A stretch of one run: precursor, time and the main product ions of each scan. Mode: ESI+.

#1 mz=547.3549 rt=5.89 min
mz  norm. int.
547.349  70
545.359  100
531.288  46
507.227  43
460.845  43
459.301  49
444.364  57
433.937  43
313.215  42
271.072  55
239.201  43
235.135  50
227.124  48
157.087  38

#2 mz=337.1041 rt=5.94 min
mz  norm. int.
337.106  100
335.214  32
321.234  35
320.283  23
319.281  27
319.217  31
318.131  25
262.110  38
245.156  26
223.088  25
219.133  22
190.104  32
189.165  35
135.118  22

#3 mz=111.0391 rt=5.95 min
mz  norm. int.
88.024  100
82.016  90

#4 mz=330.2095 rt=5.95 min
mz  norm. int.
313.268  40
312.216  42
309.157  54
307.942  32
307.067  38
289.068  42
257.120  34
255.195  31
237.213  36
149.060  100
137.099  32
129.091  37
125.095  33
95.088  38

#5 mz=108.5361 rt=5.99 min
mz  norm. int.
107.025  87
98.513  100
90.948  58
86.005  72

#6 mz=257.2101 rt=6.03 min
mz  norm. int.
240.923  83
223.068  64
222.851  63
205.891  44
187.166  80
178.169  81
157.099  61
141.110  50
121.101  43
97.063  100
82.022  73

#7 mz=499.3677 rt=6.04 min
mz  norm. int.
497.342  100
496.419  35
496.342  47
417.876  33
372.162  36
258.106  36
199.133  33
185.080  32
184.075  71
174.129  37
173.117  32
163.085  35
145.108  32
104.104  33

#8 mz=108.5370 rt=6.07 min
mz  norm. int.
106.517  22
99.527  10
98.988  13
98.723  12
98.512  100
90.944  17
89.760  7

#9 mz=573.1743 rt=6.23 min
mz  norm. int.
573.171  100
566.314  22
537.354  22
519.373  21
447.277  22
389.133  20
365.134  20
360.327  20
339.263  21
231.050  24
215.076  21
181.137  21
143.122  26
119.082  20

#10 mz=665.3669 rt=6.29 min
mz  norm. int.
663.344  12
650.727  6
475.234  6
463.285  6
461.212  6
423.151  7
368.230  7
367.145  9
366.139  43
365.259  11
365.136  100
333.114  6
294.887  7
275.189  7

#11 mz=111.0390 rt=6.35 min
mz  norm. int.
102.033  68
100.033  44
99.013  100
97.026  53
88.953  39
88.022  81
87.005  45

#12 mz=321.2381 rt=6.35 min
mz  norm. int.
321.234  100
319.232  36
307.213  15
303.282  40
293.860  40
282.251  24
281.240  32
263.238  23
245.237  33
151.095  26
135.065  13
97.099  52

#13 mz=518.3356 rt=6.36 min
mz  norm. int.
438.383  100
422.353  33
421.352  94
367.273  32
365.127  36
281.196  40
228.131  32
214.109  33
192.151  32
177.114  54
133.087  47
115.079  44
102.070  45
91.053  35

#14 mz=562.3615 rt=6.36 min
mz  norm. int.
558.671  43
555.696  42
539.886  45
482.400  100
465.379  61
329.207  53
308.724  44
287.178  42
273.220  40
247.205  67
199.124  44
134.092  40
133.085  68
117.092  58

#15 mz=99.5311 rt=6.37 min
mz  norm. int.
99.531  100
90.525  37
88.024  55
80.992  32

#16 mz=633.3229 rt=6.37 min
mz  norm. int.
633.325  100
630.441  22
565.122  14
553.440  16
514.361  20
437.235  14
357.209  13
337.199  15
280.806  14
233.225  14
211.135  14
165.089  17
133.091  21
119.088  13

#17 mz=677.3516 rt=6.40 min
mz  norm. int.
677.352  100
640.413  33
557.393  58
468.291  40
454.122  34
403.227  41
383.219  30
360.206  36
343.222  35
318.206  34
282.201  34
151.147  32
133.083  38
75.042  30

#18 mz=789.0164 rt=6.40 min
mz  norm. int.
789.027  100
651.280  78
586.853  78
581.845  77
490.796  77
339.182  81
287.687  100
283.171  78
281.220  84
230.151  84
177.113  78
133.085  75
117.090  81
89.062  96

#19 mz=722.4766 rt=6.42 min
mz  norm. int.
722.470  100
713.976  26
622.490  18
309.283  19
300.212  17
300.088  18
291.232  24
247.203  27
221.141  21
165.097  17
155.104  17
137.129  17
133.083  38
131.068  17

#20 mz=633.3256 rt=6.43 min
mz  norm. int.
633.326  100
628.775  13
513.373  22
411.242  10
345.077  13
291.229  16
285.191  14
257.197  10
239.092  11
177.125  10
173.100  12
133.085  14
102.066  11
89.062  10

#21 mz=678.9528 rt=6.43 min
mz  norm. int.
678.952  40
677.351  100
672.411  25
557.388  50
277.220  27
273.218  24
253.161  24
247.202  41
215.132  26
199.127  24
177.112  26
175.093  38
133.087  25
121.069  28

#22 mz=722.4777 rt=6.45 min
mz  norm. int.
722.483  98
720.213  65
662.394  90
501.084  71
345.188  74
344.977  67
333.709  83
319.260  87
313.239  64
291.222  96
282.084  100
247.218  82
182.144  100
133.084  80

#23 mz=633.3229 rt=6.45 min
mz  norm. int.
633.324  100
627.898  18
626.427  17
358.179  17
344.143  17
274.177  18
265.138  16
248.209  26
247.200  28
195.064  16
177.114  22
169.126  20
140.071  18
133.086  38

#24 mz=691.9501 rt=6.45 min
mz  norm. int.
691.946  100
671.468  55
597.466  61
561.315  54
419.177  58
404.845  72
317.702  71
291.188  58
245.156  67
179.128  66
177.113  67
133.085  53
119.088  61
90.061  58

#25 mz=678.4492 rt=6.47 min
mz  norm. int.
671.427  54
582.853  70
364.262  54
360.214  54
360.055  52
355.236  67
354.180  52
347.166  54
317.143  59
223.134  100
221.138  61
211.118  52
159.119  53
135.127  52

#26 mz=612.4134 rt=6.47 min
mz  norm. int.
612.407  94
606.871  44
604.425  30
532.389  43
531.390  100
374.763  36
309.185  45
295.689  29
248.203  44
239.195  31
177.112  41
146.096  30
133.085  44
99.046  31

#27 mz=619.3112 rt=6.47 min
mz  norm. int.
619.313  100
557.262  17
499.353  19
460.772  18
460.350  17
366.245  19
338.242  18
322.249  16
293.213  19
267.152  17
243.162  24
221.157  21
177.109  22
125.097  19

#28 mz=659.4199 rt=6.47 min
mz  norm. int.
659.411  32
657.436  41
656.933  37
656.511  26
584.866  21
561.397  100
543.391  24
358.898  20
243.134  21
227.200  44
221.133  20
177.111  47
176.078  23
89.062  23

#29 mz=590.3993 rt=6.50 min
mz  norm. int.
585.058  62
581.896  100
519.822  77
365.207  66
331.190  61
295.693  59
285.154  57
199.127  57
165.097  57
133.085  65
131.068  56
129.087  58
128.077  60
89.057  66

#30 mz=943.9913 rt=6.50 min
mz  norm. int.
943.991  95
771.931  50
527.209  53
517.323  53
408.172  50
395.283  47
395.194  100
353.212  53
332.153  52
293.223  51
266.130  51
169.106  49
133.088  61
107.091  48

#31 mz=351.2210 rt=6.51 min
mz  norm. int.
349.303  50
349.218  50
292.138  48
287.192  45
270.251  47
264.288  45
237.228  50
219.207  100
201.163  46
195.114  47
179.035  45
151.108  48
123.116  53
89.062  50

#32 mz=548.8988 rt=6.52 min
mz  norm. int.
547.364  61
546.884  62
537.861  72
501.165  63
444.192  58
427.341  61
397.749  68
395.188  61
351.227  60
328.227  62
175.141  68
173.118  70
121.070  64
115.076  100

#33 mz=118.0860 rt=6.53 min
mz  norm. int.
118.085  100
117.727  23

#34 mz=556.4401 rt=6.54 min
mz  norm. int.
556.434  100
548.885  49
540.210  51
539.424  55
499.337  50
328.245  81
299.211  47
272.222  55
241.176  51
227.129  86
214.136  51
203.108  51
127.113  53
95.088  77

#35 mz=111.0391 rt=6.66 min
mz  norm. int.
99.608  12
99.528  62
99.291  14
98.514  100
97.024  50
90.009  47

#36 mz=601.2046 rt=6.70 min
mz  norm. int.
601.207  100
440.284  25
414.757  22
382.099  27
381.100  22
356.706  22
324.904  25
311.294  28
233.076  26
199.127  34
181.118  21
173.081  21
146.091  28
105.013  25

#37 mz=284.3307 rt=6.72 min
mz  norm. int.
284.330  100
282.027  7
267.103  6
265.248  7
239.069  7
195.169  7
171.079  9
153.125  7
135.118  7
121.101  9
115.076  6
111.081  9
97.065  9
95.084  11

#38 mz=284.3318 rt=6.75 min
mz  norm. int.
284.330  100
267.191  15
265.250  29
249.222  14
247.241  14
191.185  15
181.193  23
157.129  19
154.128  15
153.130  20
114.974  15
109.100  17
97.075  15
83.084  23

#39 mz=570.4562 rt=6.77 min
mz  norm. int.
570.453  100
554.426  24
553.433  55
488.360  25
487.358  29
270.205  26
266.172  27
183.133  22
177.114  22
144.113  23
133.089  34
124.079  28
111.071  21
97.061  23

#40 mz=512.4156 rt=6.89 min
mz  norm. int.
512.409  100
473.334  44
376.975  49
326.009  44
298.242  52
265.164  56
215.126  50
205.099  51
191.130  45
177.117  67
173.126  43
133.088  42
113.129  45
85.104  53

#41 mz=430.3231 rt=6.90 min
mz  norm. int.
430.320  100
428.397  8
378.269  7
368.196  7
367.898  8
343.248  7
327.856  7
325.330  6
322.119  7
311.294  8
189.772  6
137.134  8
127.149  6
99.046  7

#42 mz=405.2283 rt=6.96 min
mz  norm. int.
387.320  22
386.729  21
326.276  20
326.095  19
325.274  100
314.285  21
313.274  36
310.186  32
296.189  31
269.177  19
239.143  21
203.108  25
176.921  33
163.095  22

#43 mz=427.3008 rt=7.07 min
mz  norm. int.
427.302  100
425.266  7
418.319  7
399.729  7
352.177  7
348.318  9
347.313  12
311.293  11
271.272  8
189.165  7
152.093  7
99.081  9
95.086  8
85.040  7

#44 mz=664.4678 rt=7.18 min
mz  norm. int.
664.463  100
627.011  25
603.311  28
597.305  26
562.040  27
557.445  27
443.350  25
383.250  26
319.199  31
254.199  26
254.164  24
193.122  33
185.137  26
95.016  32

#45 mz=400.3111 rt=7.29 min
mz  norm. int.
400.312  100
398.323  19
379.740  16
377.724  14
377.014  22
371.349  16
362.943  16
354.180  23
346.807  14
341.207  16
311.296  18
263.048  19
138.855  17
108.074  15

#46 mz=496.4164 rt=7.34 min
mz  norm. int.
490.862  67
476.227  69
247.137  76
239.139  64
231.189  70
230.953  100
229.217  94
197.227  87
180.087  94
175.142  64
158.968  73
149.137  66
133.086  75
85.102  78

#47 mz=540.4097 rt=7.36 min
mz  norm. int.
540.413  100
523.420  36
507.523  27
475.339  32
415.401  34
328.212  29
327.198  42
325.703  25
285.043  25
267.058  30
213.218  26
149.103  26
133.089  49
90.977  27

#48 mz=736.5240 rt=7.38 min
mz  norm. int.
736.523  100
733.235  14
704.134  11
703.448  12
699.468  11
540.339  11
451.280  12
433.237  13
395.367  13
255.233  10
249.172  11
175.127  12
173.155  11
133.090  11

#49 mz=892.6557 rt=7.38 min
mz  norm. int.
892.658  100
859.477  27
699.336  28
613.466  25
548.372  30
547.339  33
417.758  39
333.266  26
327.197  26
312.301  33
153.101  32
141.165  25
89.064  40
87.044  38

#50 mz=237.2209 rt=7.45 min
mz  norm. int.
220.223  74
219.045  61
184.070  100
175.048  82
163.131  87
151.151  95
85.102  92

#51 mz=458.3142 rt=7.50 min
mz  norm. int.
362.342  38
361.327  100
356.312  34
343.222  33
312.146  44
303.251  38
301.157  42
288.163  37
261.184  39
217.198  49
189.967  49
169.106  47
159.126  36
111.117  36

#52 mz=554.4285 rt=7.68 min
mz  norm. int.
554.420  100
537.439  33
512.240  26
506.877  32
309.227  25
283.232  24
283.127  26
235.202  30
189.053  24
177.115  24
133.087  42
117.055  27
111.077  26
89.061  34

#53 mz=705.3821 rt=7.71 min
mz  norm. int.
705.384  100
680.736  16
661.129  23
658.621  15
593.208  20
587.455  15
585.481  15
585.434  48
528.556  17
482.783  17
291.724  23
253.009  15
227.200  17
117.090  17

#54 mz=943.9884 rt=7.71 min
mz  norm. int.
943.988  100
813.860  35
699.368  36
680.747  34
565.245  36
449.340  34
357.198  50
339.153  50
315.202  41
289.139  38
271.059  46
255.237  39
143.108  44
89.061  61

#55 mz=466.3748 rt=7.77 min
mz  norm. int.
450.390  35
449.386  100
429.369  32
421.359  55
267.144  37
245.194  35
239.152  37
221.139  41
191.108  45
184.076  42
180.899  35
133.082  36
89.059  41
82.988  37

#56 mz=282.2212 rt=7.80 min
mz  norm. int.
282.222  100
279.061  8
265.245  9
247.246  9
228.829  14
211.133  14
210.128  12
198.063  12
177.170  7
147.989  1
134.096  10

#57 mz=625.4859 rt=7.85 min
mz  norm. int.
625.495  100
579.001  30
569.848  31
331.295  28
301.212  30
283.259  42
265.167  33
221.139  70
177.115  71
171.102  32
133.088  99
113.129  28
90.067  30
89.058  39

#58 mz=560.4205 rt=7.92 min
mz  norm. int.
560.420  100
515.290  14
486.358  14
388.279  17
372.285  15
354.899  17
349.329  14
207.131  14
187.095  14
177.088  13
115.117  13
99.115  18
89.060  17
80.949  13

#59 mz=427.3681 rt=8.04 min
mz  norm. int.
427.363  51
425.379  40
425.329  35
385.741  55
363.280  40
332.288  46
319.800  51
288.835  40
191.177  33
161.134  80
133.099  34
109.098  42
107.085  32
95.084  100

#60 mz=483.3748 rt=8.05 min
mz  norm. int.
483.375  100
481.361  13
464.359  11
435.367  21
337.271  11
287.964  10
274.105  11
184.892  10
133.087  18
125.098  10
114.134  12
101.056  12
95.080  13
89.059  12

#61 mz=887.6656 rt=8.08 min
mz  norm. int.
887.675  20
465.318  15
425.317  13
309.227  13
291.208  16
289.234  14
235.196  14
231.196  34
175.136  13
174.154  20
173.153  100
117.092  15
115.111  49
112.133  14

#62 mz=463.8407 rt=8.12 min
mz  norm. int.
449.380  20
340.744  20
272.197  25
243.175  18
233.875  18
233.173  24
231.198  31
214.156  44
174.150  20
173.152  85
115.112  100
108.089  18
101.098  18
81.030  26

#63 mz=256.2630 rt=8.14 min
mz  norm. int.
256.266  100
233.901  23
213.122  31
190.019  30
170.007  34
133.972  23
111.115  34
97.101  37

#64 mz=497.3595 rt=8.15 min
mz  norm. int.
497.365  25
495.339  25
494.415  38
479.530  25
441.402  30
424.272  25
381.278  100
367.338  27
337.241  26
313.282  27
267.146  31
231.189  27
88.045  40
87.043  60

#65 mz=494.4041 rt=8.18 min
mz  norm. int.
494.399  100
492.339  52
479.382  50
457.363  50
381.281  87
251.957  50
188.078  49
151.024  63
143.105  59
132.987  59
125.100  79
101.058  52
87.043  59
83.084  54

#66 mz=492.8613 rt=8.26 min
mz  norm. int.
492.866  52
427.822  33
233.188  32
207.185  32
203.165  38
187.136  38
185.126  33
175.136  39
173.154  65
133.090  31
117.090  100
115.112  44
101.098  37
81.033  36

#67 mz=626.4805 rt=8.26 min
mz  norm. int.
626.477  100
624.530  36
582.464  36
581.460  42
555.363  38
472.119  38
460.810  42
351.305  36
300.791  40
219.163  47
191.182  36
168.037  38
165.094  40
132.923  36

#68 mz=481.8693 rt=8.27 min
mz  norm. int.
463.395  100
249.208  29
243.174  37
235.212  32
235.175  30
233.173  46
231.199  40
203.162  29
193.144  29
173.156  71
135.104  31
133.085  30
117.093  39
115.111  78

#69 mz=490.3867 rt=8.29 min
mz  norm. int.
484.845  11
423.342  12
365.287  19
357.292  14
347.272  13
291.215  12
251.185  12
233.177  17
231.196  28
214.157  34
185.131  13
173.154  74
117.090  51
115.111  100

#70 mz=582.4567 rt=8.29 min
mz  norm. int.
582.455  100
580.368  19
579.368  19
565.466  20
538.442  21
537.440  28
529.827  18
484.348  23
422.352  21
337.209  20
328.202  19
149.105  20
133.084  21
109.064  18

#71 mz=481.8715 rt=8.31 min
mz  norm. int.
347.281  18
289.238  18
272.198  19
233.173  37
231.199  21
185.128  12
175.133  31
174.159  21
173.152  76
118.093  19
117.091  61
116.969  13
115.112  100
101.098  17

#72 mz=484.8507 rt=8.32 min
mz  norm. int.
482.370  14
249.202  16
243.174  15
234.176  14
233.176  30
185.138  21
175.134  27
174.142  22
173.154  57
117.091  31
115.111  100
115.078  13
101.096  15
81.030  17

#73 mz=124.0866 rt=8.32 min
mz  norm. int.
124.087  100
124.035  18
123.091  34

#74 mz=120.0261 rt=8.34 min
mz  norm. int.
109.513  52
108.519  100
100.507  50
99.515  45
97.528  42
90.505  15

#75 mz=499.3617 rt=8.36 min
mz  norm. int.
499.361  100
497.366  22
496.341  43
479.382  19
466.368  23
454.538  24
451.381  19
377.736  22
371.959  23
329.099  28
244.118  20
242.995  22
209.122  25
168.107  25

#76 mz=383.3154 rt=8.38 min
mz  norm. int.
383.318  100
381.365  26
360.806  31
285.782  25
184.888  28
183.172  26
157.970  30
151.147  25
147.141  28
147.117  30
135.116  31
128.119  34
111.050  23
97.063  35

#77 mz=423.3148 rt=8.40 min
mz  norm. int.
423.319  100
323.234  29
321.217  27
273.181  27
265.151  29
216.932  29
211.105  41
195.128  31
173.102  34
161.083  42
158.978  40
136.121  40
133.097  36
99.117  32

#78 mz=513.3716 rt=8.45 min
mz  norm. int.
513.376  100
511.374  28
482.390  24
427.698  30
269.722  25
243.171  24
233.172  35
231.196  23
223.136  23
214.153  26
185.145  25
173.155  42
115.112  38
115.077  25

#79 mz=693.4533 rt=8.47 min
mz  norm. int.
693.456  100
691.480  18
505.349  10
500.400  8
491.180  9
484.375  9
481.430  9
465.311  8
437.233  8
329.237  12
313.011  8
206.139  8
101.098  8
99.082  10

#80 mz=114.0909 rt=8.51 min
mz  norm. int.
114.092  100
100.008  9

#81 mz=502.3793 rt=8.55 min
mz  norm. int.
500.355  38
491.435  27
479.391  35
414.705  37
295.266  33
233.176  27
199.130  32
184.891  30
175.132  34
137.107  55
118.094  32
117.092  100
115.141  38
115.108  28

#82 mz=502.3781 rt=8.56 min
mz  norm. int.
499.398  33
499.360  33
429.270  36
424.334  39
342.773  34
184.886  38
175.132  37
137.127  44
135.102  41
117.089  99
116.113  47
115.110  100
115.081  43
101.100  49

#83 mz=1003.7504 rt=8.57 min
mz  norm. int.
523.391  49
477.495  49
400.963  58
388.236  55
319.143  56
293.237  49
289.236  54
283.264  47
255.224  53
249.208  59
231.203  100
173.153  96
117.090  60
115.119  46

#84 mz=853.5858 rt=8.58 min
mz  norm. int.
850.595  44
807.992  57
797.805  100
774.369  46
769.486  42
599.433  45
547.344  54
498.694  48
428.752  40
338.261  40
255.221  49
240.849  40
177.167  53
103.076  59

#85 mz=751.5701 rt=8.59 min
mz  norm. int.
751.581  61
748.135  50
747.516  45
656.480  46
477.369  53
299.247  52
290.228  41
271.733  43
249.241  46
219.160  48
210.123  44
173.149  100
111.087  41
81.029  46

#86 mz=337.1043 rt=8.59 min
mz  norm. int.
337.108  100
311.118  45
303.171  12
295.173  58
283.016  49
267.194  50
180.915  47
142.120  59
90.973  34
82.944  40

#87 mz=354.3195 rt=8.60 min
mz  norm. int.
351.845  22
331.298  100
285.046  26
244.885  4
242.895  26
230.141  26
220.982  31
216.923  28
215.143  23
184.891  24
173.152  26
169.049  20

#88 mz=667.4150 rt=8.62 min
mz  norm. int.
664.574  51
648.092  25
626.837  24
621.408  30
600.431  54
599.431  100
599.304  24
563.790  25
389.266  26
229.241  24
227.202  33
171.014  25
155.114  22
133.088  35

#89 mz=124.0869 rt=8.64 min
mz  norm. int.
124.088  100
97.907  13

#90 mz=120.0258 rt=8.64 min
mz  norm. int.
114.019  29
111.016  100

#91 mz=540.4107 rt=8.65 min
mz  norm. int.
406.246  57
405.329  36
401.281  38
304.936  36
270.218  37
248.238  35
231.198  88
224.164  43
185.132  36
175.134  48
129.055  36
122.101  38
117.099  45
115.112  100

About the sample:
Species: Homo sapiens
MS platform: maXis
Sample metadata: method: C18 positive ESI, maXis Q-TOF; treatment: common beauty products applied; time: week 5.5; clinical group: healthy; material: skin swab, Arm
Title: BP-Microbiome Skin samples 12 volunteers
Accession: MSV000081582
